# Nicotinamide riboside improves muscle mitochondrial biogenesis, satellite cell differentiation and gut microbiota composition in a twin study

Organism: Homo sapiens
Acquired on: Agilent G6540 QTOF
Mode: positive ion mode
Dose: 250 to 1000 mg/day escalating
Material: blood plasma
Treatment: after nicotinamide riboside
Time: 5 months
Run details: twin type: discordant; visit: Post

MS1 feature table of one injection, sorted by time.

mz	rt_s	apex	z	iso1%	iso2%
354.337	129	4.9e2	-	-	-
349.248	129	4.5e2	-	-	-
227.210	129	3.9e2	-	-	-
483.408	129	1.5e3	-	-	-
385.349	129	6.7e2	-	-	-
200.165	129	5.0e2	-	-	-
955.580	130	1.7e3	-	-	-
522.258	130	1.5e3	1	39	-
977.560	130	9.3e2	-	-	-
516.249	130	9.0e2	-	-	-
141.102	130	3.8e2	-	-	-
144.102	130	1.1e3	-	-	-
357.688	130	9.7e2	-	-	-
498.321	130	5.5e2	-	-	-
193.143	130	5.2e2	-	-	-
129.139	131	1.5e3	-	-	-
672.526	131	5.7e2	-	-	-
162.128	131	5.4e2	-	-	-
391.343	131	5.3e2	-	-	-
364.307	131	5.1e2	-	-	-
111.055	131	5.1e2	-	-	-
289.291	131	4.7e2	-	-	-
145.076	131	4.2e2	-	-	-
697.338	132	1.3e3	1	35	-
381.344	132	6.0e2	-	-	-
229.195	132	5.2e2	-	-	-
492.250	132	5.6e2	-	-	-
542.423	132	4.1e2	-	-	-
398.374	132	3.9e2	-	-	-
472.373	132	3.9e2	-	-	-
498.258	133	9.6e2	1	31	-
541.450	133	7.5e2	-	-	-
155.118	133	6.6e2	-	-	-
199.180	133	6.1e2	-	-	-
170.125	133	3.9e2	-	-	-
453.345	133	3.7e2	-	-	-
300.205	133	3.7e2	-	-	-
318.180	133	7.3e2	-	-	-
213.197	133	5.7e2	-	-	-
382.381	133	5.6e2	-	-	-
243.208	133	4.0e2	-	-	-
171.151	133	4.0e2	-	-	-
395.356	134	1.5e3	-	-	-
312.155	134	5.6e2	-	-	-
309.300	134	5.2e2	-	-	-
224.074	134	4.7e2	-	-	-
62.929	134	4.2e2	-	-	-
181.170	134	4.2e2	-	-	-
312.160	135	5.1e2	-	-	-
325.202	135	3.8e2	-	-	-
271.092	135	1.4e3	-	-	-
239.150	135	8.2e2	-	-	-
159.066	136	5.7e2	-	-	-
131.163	136	5.3e2	-	-	-
272.237	136	4.3e2	-	-	-
474.259	137	9.0e2	-	-	-
628.499	137	7.1e2	-	-	-
262.253	137	5.5e2	-	-	-
364.304	137	5.4e2	-	-	-
147.055	137	4.9e2	-	-	-
448.304	137	4.3e2	-	-	-
452.276	137	8.8e2	-	-	-
296.150	137	8.1e2	-	-	-
199.130	137	7.8e2	-	-	-
193.143	138	5.0e2	-	-	-
688.515	138	4.8e2	-	-	-
226.180	138	8.5e2	-	-	-
484.412	138	4.6e2	-	-	-
280.237	138	3.7e2	-	-	-
466.298	139	8.5e2	-	-	-
156.113	140	5.6e2	-	-	-
142.097	140	4.3e2	-	-	-
334.304	140	3.8e2	-	-	-
312.158	140	5.8e2	-	-	-
243.205	140	5.8e2	-	-	-
440.383	140	5.1e2	-	-	-
300.204	140	4.5e2	-	-	-
659.507	140	3.8e2	-	-	-
484.305	141	7.1e2	-	-	-
325.199	141	5.8e2	-	-	-
272.233	141	5.6e2	-	-	-
111.055	141	4.3e2	-	-	-
250.144	141	1.4e3	-	-	-
285.298	141	7.9e2	-	-	-
522.356	141	4.6e2	-	-	-
759.571	141	4.4e2	-	-	-
410.350	141	3.9e2	-	-	-
392.343	142	4.5e2	-	-	-
119.089	142	4.3e2	-	-	-
463.266	142	4.1e2	-	-	-
351.329	143	8.4e2	-	-	-
256.173	143	5.4e2	-	-	-
124.039	143	4.4e2	-	-	-
269.226	143	4.1e2	-	-	-
521.272	143	1.7e3	1	45	-
334.136	143	3.7e2	-	-	-
658.514	144	1.1e3	-	-	-
283.175	144	4.2e2	-	-	-
287.238	144	4.2e2	-	-	-
196.127	144	3.8e2	-	-	-
155.081	144	1.4e3	-	-	-
172.097	144	6.2e2	-	-	-
198.159	144	3.7e2	-	-	-
428.334	145	7.5e2	-	-	-
585.476	145	4.6e2	-	-	-
213.196	145	4.5e2	-	-	-
528.435	146	4.2e2	-	-	-
364.306	146	3.9e2	-	-	-
388.258	146	6.1e2	-	-	-
675.674	146	4.6e2	-	-	-
336.314	147	1.1e3	-	-	-
322.286	147	7.7e2	-	-	-
111.091	147	4.6e2	-	-	-
162.127	148	5.1e2	-	-	-
251.186	148	4.3e2	-	-	-
133.076	148	4.2e2	-	-	-
439.382	148	1.3e3	-	-	-
523.288	148	7.9e2	-	-	-
326.145	148	5.8e2	-	-	-
601.473	148	4.9e2	-	-	-
265.116	148	4.6e2	-	-	-
199.179	148	4.2e2	-	-	-
454.372	148	4.1e2	-	-	-
377.326	149	1.3e3	-	-	-
358.094	149	7.6e2	-	-	-
145.076	149	4.7e2	-	-	-
250.178	149	4.2e2	-	-	-
226.160	149	1.6e3	-	-	-
351.329	149	7.9e2	-	-	-
410.345	149	5.6e2	-	-	-
289.292	149	5.5e2	-	-	-
181.132	149	4.8e2	-	-	-
170.130	149	3.8e2	-	-	-
234.221	150	6.5e2	-	-	-
195.185	150	5.8e2	-	-	-
59.060	150	5.4e2	-	-	-
710.207	150	4.1e2	-	-	-
147.983	150	4.0e2	-	-	-
319.282	151	6.8e2	-	-	-
158.118	151	2.1e3	-	-	-
385.349	151	4.7e2	-	-	-
126.110	151	4.7e2	-	-	-
406.202	151	4.3e2	-	-	-
236.936	151	3.9e2	-	-	-
109.076	152	8.2e2	-	-	-
513.424	152	5.8e2	-	-	-
206.190	152	4.2e2	-	-	-
496.421	152	2.2e3	-	-	-
396.331	152	3.7e2	-	-	-
115.087	153	4.4e2	-	-	-
243.288	154	1.1e3	-	-	-
378.320	154	6.1e2	-	-	-
242.221	154	6.0e2	-	-	-
336.318	154	8.4e2	-	-	-
428.382	154	7.6e2	-	-	-
497.423	154	7.2e2	-	-	-
490.207	154	5.6e2	-	-	-
260.151	154	5.1e2	-	-	-
391.287	154	4.8e2	-	-	-
155.076	154	3.9e2	-	-	-
758.571	155	7.2e2	-	-	-
279.170	155	6.6e2	-	-	-
386.125	155	5.7e2	-	-	-
312.160	155	4.9e2	-	-	-
364.308	155	4.8e2	-	-	-
187.057	155	4.4e2	-	-	-
259.015	155	1.3e3	-	-	-
122.081	155	1.1e3	-	-	-
119.089	155	7.4e2	-	-	-
312.156	155	5.6e2	-	-	-
251.153	155	5.3e2	-	-	-
498.400	155	4.6e2	-	-	-
457.162	155	4.2e2	-	-	-
685.436	155	4.0e2	-	-	-
349.294	155	3.8e2	-	-	-
382.379	156	7.8e2	-	-	-
363.311	156	7.4e2	-	-	-
302.200	156	6.5e2	-	-	-
229.198	156	6.0e2	-	-	-
210.160	156	5.6e2	-	-	-
131.163	156	5.6e2	-	-	-
406.333	156	4.7e2	-	-	-
161.136	156	4.0e2	-	-	-
182.103	156	4.0e2	-	-	-
364.141	156	3.7e2	-	-	-
190.050	157	2.1e3	-	-	-
227.171	157	1.1e3	-	-	-
359.124	157	9.8e2	-	-	-
195.149	157	6.5e2	-	-	-
347.314	157	5.6e2	-	-	-
309.298	157	5.4e2	-	-	-
266.172	157	5.4e2	-	-	-
659.511	157	4.7e2	-	-	-
330.101	157	3.9e2	-	-	-
716.546	157	3.7e2	-	-	-
226.182	157	8.0e2	-	-	-
222.112	158	6.0e2	-	-	-
679.511	158	5.7e2	-	-	-
193.144	158	4.8e2	-	-	-
288.090	158	4.5e2	-	-	-
